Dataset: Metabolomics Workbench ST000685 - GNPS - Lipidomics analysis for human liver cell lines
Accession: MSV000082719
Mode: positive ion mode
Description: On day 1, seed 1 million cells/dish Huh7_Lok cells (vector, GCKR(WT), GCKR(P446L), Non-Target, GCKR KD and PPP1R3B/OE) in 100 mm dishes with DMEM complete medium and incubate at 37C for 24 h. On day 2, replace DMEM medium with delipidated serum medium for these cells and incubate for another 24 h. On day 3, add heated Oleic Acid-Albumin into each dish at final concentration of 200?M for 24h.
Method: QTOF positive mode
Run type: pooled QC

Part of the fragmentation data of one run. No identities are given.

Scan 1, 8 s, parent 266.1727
(57.034 1)
(59.051 1)
(98.977 2)
(99.046 1)
(101.060 2)
(107.965 2)
(115.074 1)
(117.091 1)
(121.030 1)
(123.043 1)
(149.022 26)
(150.026 32)
(163.999 2)
(165.002 10)
(183.009 2)
(190.079 1)
(199.021 1)
(206.087 5)
(206.096 2)
(221.118 2)
(223.098 1)
(231.163 2)
(249.134 2)
(249.169 4)
(266.172 100)

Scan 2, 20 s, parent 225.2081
(60.081 7)
(88.111 24)
(96.079 3)
(102.126 100)
(125.005 3)
(134.987 3)
(141.038 4)
(148.034 4)
(152.998 12)
(162.051 3)
(165.088 2)
(166.045 5)
(179.063 2)
(207.037 2)
(207.051 2)
(207.097 3)
(208.055 7)
(208.177 6)

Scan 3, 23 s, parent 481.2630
(136.939 100)
(202.969 6)
(218.943 76)
(234.916 19)
(284.971 7)
(300.946 65)
(315.909 2)
(316.921 74)
(382.951 14)
(398.924 10)
(481.262 30)

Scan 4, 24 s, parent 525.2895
(112.895 2)
(114.893 8)
(136.939 4)
(166.953 2)
(180.964 2)
(262.927 2)
(263.043 2)
(263.064 2)
(278.899 8)
(278.951 8)
(284.970 2)
(329.090 1)
(344.972 2)
(344.990 4)
(345.048 2)
(360.900 2)
(360.955 13)
(361.916 3)
(382.947 2)
(426.931 2)
(427.057 5)
(427.138 3)
(427.933 3)
(442.907 11)
(443.051 5)
(465.075 2)
(507.251 1)
(525.285 100)

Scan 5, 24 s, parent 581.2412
(136.940 41)
(138.937 31)
(218.942 32)
(220.941 33)
(234.916 10)
(236.914 17)
(284.975 4)
(295.108 4)
(300.946 39)
(302.944 37)
(316.920 30)
(318.918 68)
(319.014 5)
(334.890 7)
(382.945 7)
(384.947 8)
(398.921 11)
(400.922 24)
(416.896 14)
(480.927 24)
(482.925 84)
(483.207 4)
(483.927 4)
(498.897 24)
(508.214 6)
(537.252 6)
(563.231 6)
(581.239 100)

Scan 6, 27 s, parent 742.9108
(136.939 16)
(218.942 23)
(234.916 9)
(284.972 12)
(292.877 6)
(300.947 54)
(301.010 4)
(316.921 42)
(382.951 10)
(398.924 19)
(414.895 5)
(448.977 5)
(464.788 4)
(464.954 32)
(465.010 9)
(480.927 54)
(496.898 4)
(546.955 13)
(547.013 4)
(562.930 71)
(578.908 36)
(644.936 30)
(644.983 10)
(645.262 4)
(660.905 11)
(682.792 5)
(682.870 4)
(742.912 100)

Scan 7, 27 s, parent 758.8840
(136.940 12)
(202.968 3)
(218.943 20)
(234.917 14)
(284.974 3)
(292.874 4)
(300.947 33)
(316.920 52)
(332.893 7)
(382.952 8)
(398.925 21)
(414.897 7)
(464.951 12)
(465.008 3)
(480.926 48)
(496.901 27)
(497.060 4)
(562.929 26)
(563.001 5)
(563.186 4)
(578.906 66)
(578.980 7)
(594.878 17)
(660.910 30)
(660.977 4)
(698.864 5)
(699.119 4)
(758.887 100)

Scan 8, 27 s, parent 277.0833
(96.924 3)
(112.895 20)
(119.086 1)
(136.934 1)
(136.943 1)
(139.002 1)
(149.136 1)
(156.986 1)
(157.019 1)
(157.047 13)
(159.118 1)
(165.067 1)
(174.072 1)
(185.118 2)
(191.144 1)
(203.096 1)
(217.154 1)
(221.115 1)
(235.165 2)
(241.192 1)
(260.154 1)
(277.083 100)

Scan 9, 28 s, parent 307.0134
(78.954 1)
(112.900 1)
(121.032 2)
(131.084 2)
(147.112 2)
(151.979 1)
(166.949 4)
(167.087 6)
(209.013 2)
(225.037 4)
(225.089 1)
(247.016 2)
(247.053 1)
(289.181 1)
(307.013 100)

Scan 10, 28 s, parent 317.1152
(136.939 100)
(218.942 45)
(234.915 18)
(317.113 67)

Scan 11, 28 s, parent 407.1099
(112.894 4)
(136.938 3)
(144.927 4)
(160.900 10)
(166.949 2)
(242.963 1)
(242.996 1)
(243.017 6)
(264.916 2)
(267.087 2)
(307.017 1)
(308.850 6)
(308.933 3)
(309.013 7)
(309.091 1)
(324.908 12)
(325.014 3)
(325.101 3)
(346.915 1)
(347.022 1)
(347.075 1)
(347.105 2)
(347.254 2)
(389.271 4)
(390.185 2)
(390.211 1)
(390.267 1)
(407.110 100)

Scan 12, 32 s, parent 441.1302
(165.090 1)
(247.069 1)
(277.083 1)
(283.047 8)
(289.196 1)
(311.122 1)
(345.212 1)
(359.073 1)
(381.205 3)
(423.263 1)
(424.242 1)
(441.131 100)

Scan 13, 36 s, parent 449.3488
(74.098 21)
(302.185 1)
(376.259 11)
(393.086 1)
(449.349 100)

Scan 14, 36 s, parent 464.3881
(88.113 100)
(89.116 27)
(376.260 3)
(377.262 6)
(462.880 3)

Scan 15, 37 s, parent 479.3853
(60.083 1)
(88.113 1)
(102.128 25)
(103.131 13)
(104.134 2)
(271.042 1)
(292.203 1)
(369.177 2)
(376.262 3)
(377.262 2)
(378.267 4)
(397.201 1)
(398.238 2)
(443.312 1)
(444.321 1)
(449.188 1)
(461.183 2)
(461.327 2)
(461.378 1)
(462.294 1)
(462.324 1)
(477.659 1)
(479.385 100)

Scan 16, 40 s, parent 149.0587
(50.017 1)
(51.026 7)
(53.041 4)
(65.040 16)
(77.040 41)
(80.027 1)
(93.034 4)
(95.049 2)
(105.034 58)
(121.028 17)
(149.060 100)

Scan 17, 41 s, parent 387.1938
(57.072 2)
(71.050 3)
(83.050 5)
(101.060 2)
(105.070 2)
(147.116 2)
(175.015 60)
(227.046 6)
(231.078 12)
(275.068 22)
(331.131 100)
(387.193 55)

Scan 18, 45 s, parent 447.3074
(165.029 3)
(175.015 17)
(231.076 4)
(275.067 9)
(297.126 2)
(331.130 70)
(353.186 4)
(387.193 100)
(388.195 2)
(391.143 2)
(411.327 2)
(429.335 5)
(447.309 4)

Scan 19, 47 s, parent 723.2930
(337.105 100)
(337.196 4)
(337.237 9)
(409.176 28)
(425.140 4)
(543.116 4)
(723.291 44)

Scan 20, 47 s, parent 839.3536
(409.175 5)
(425.149 33)
(451.712 2)
(453.169 100)
(453.220 4)
(453.287 3)
(839.357 34)

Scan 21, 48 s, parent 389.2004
(175.015 17)
(176.018 13)
(177.019 12)
(232.082 2)
(233.081 2)
(276.070 4)
(277.073 6)
(331.129 3)
(332.133 22)
(333.136 82)
(389.198 100)

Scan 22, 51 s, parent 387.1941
(83.050 3)
(175.015 44)
(227.046 3)
(231.078 7)
(275.068 13)
(331.131 100)
(387.193 76)

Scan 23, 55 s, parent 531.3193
(59.062 13)
(307.188 1)
(331.130 1)
(387.191 1)
(473.265 1)
(475.151 1)
(489.119 1)
(513.355 1)
(529.615 1)
(531.319 100)

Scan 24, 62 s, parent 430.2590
(88.074 6)
(88.112 100)
(95.085 3)
(243.208 3)
(311.296 10)
(369.193 5)
(412.332 8)
(413.215 9)
(413.292 13)
(430.260 49)

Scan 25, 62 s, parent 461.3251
(59.063 3)
(74.098 1)
(119.088 1)
(127.075 1)
(183.096 3)
(209.113 5)
(239.159 4)
(245.147 8)
(273.182 2)
(291.198 3)
(293.208 2)
(301.211 1)
(425.307 3)
(425.350 3)
(443.202 3)
(443.308 3)
(443.348 6)
(443.371 3)
(461.324 100)

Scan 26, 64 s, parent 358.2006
(55.056 3)
(85.033 3)
(91.053 16)
(98.975 5)
(149.023 22)
(165.071 3)
(167.085 3)
(205.087 12)
(214.952 3)
(225.148 3)
(229.040 13)
(256.963 80)
(263.238 4)
(274.975 20)
(277.184 4)
(281.215 6)
(297.987 3)
(309.204 4)
(309.245 10)
(313.144 35)
(317.155 3)
(323.254 5)
(340.284 6)
(341.094 77)
(341.244 10)
(341.273 10)
(341.303 10)
(358.202 100)

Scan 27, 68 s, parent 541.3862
(104.105 2)
(146.981 2)
(147.986 1)
(177.115 1)
(219.175 2)
(259.206 1)
(262.980 3)
(298.240 1)
(301.138 5)
(481.218 1)
(481.238 1)
(481.263 1)
(481.311 1)
(482.235 31)
(483.240 1)
(499.129 1)
(539.592 1)
(541.385 100)

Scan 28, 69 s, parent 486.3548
(88.112 67)
(184.082 5)
(201.159 4)
(321.276 1)
(323.289 7)
(399.242 2)
(399.255 7)
(405.368 3)
(415.354 27)
(433.364 30)
(451.374 22)
(468.386 5)
(469.377 5)
(469.398 5)
(486.353 100)

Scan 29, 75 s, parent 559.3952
(86.097 3)
(104.107 13)
(105.110 5)
(162.955 8)
(331.130 5)
(387.191 9)
(473.268 5)
(499.223 19)
(500.225 89)
(529.293 3)
(559.396 100)

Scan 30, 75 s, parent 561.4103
(104.107 2)
(164.959 1)
(165.028 1)
(339.045 1)
(339.247 2)
(387.193 1)
(389.211 1)
(395.098 4)
(435.945 1)
(451.163 8)
(475.283 1)
(479.695 1)
(501.221 4)
(501.281 1)
(502.226 13)
(503.299 1)
(526.334 1)
(531.289 1)
(531.326 1)
(542.324 1)
(543.403 2)
(543.443 1)
(557.133 1)
(559.394 1)
(559.557 1)
(559.595 1)
(561.411 100)
